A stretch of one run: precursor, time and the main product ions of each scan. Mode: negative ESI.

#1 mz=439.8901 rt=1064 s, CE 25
75.824:25 79.641:25 108.383:25 137.773:27 145.720:28 169.328:27 171.436:23 189.854:24 225.720:28 235.927:100 262.685:30

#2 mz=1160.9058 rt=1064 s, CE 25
119.916:33 327.234:100 518.989:39 665.116:38

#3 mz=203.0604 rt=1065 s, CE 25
114.938:19 118.966:10 156.999:8 158.997:4 160.892:13 161.013:100 203.060:30

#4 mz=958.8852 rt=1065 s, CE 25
248.266:27 273.076:29 281.251:62 283.266:100 301.904:90 530.952:32 748.975:35

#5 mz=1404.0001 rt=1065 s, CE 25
78.958:34 152.996:48 170.099:16 215.266:24 253.221:13 255.234:100 275.843:13 281.249:63 391.229:43 409.241:16 615.414:16 673.490:34

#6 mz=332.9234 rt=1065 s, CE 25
100.942:6 112.985:100 129.055:7 180.974:8 216.233:10 265.149:22

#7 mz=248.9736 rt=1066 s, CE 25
112.985:100 248.974:77

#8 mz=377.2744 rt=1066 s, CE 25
99.979:79 104.954:100 313.089:85 339.388:79

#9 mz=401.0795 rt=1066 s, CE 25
112.985:97 285.840:23 313.101:44 331.111:100 357.090:51

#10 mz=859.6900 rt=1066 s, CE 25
260.898:12 287.068:12 294.691:14 615.594:14 766.011:15 799.676:100 827.467:16 853.874:17

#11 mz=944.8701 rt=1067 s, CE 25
99.881:72 108.154:64 281.248:100 779.848:75

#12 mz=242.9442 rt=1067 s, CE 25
146.961:25 174.956:100

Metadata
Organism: Homo sapiens
Mass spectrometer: ABI Sciex 6600 TripleTOF
Preparation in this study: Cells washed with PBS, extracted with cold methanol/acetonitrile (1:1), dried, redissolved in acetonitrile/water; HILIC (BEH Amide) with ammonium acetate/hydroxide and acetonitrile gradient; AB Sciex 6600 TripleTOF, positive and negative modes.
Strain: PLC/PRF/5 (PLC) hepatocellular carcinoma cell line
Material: Cultured cells
Genotype: wild type
Sample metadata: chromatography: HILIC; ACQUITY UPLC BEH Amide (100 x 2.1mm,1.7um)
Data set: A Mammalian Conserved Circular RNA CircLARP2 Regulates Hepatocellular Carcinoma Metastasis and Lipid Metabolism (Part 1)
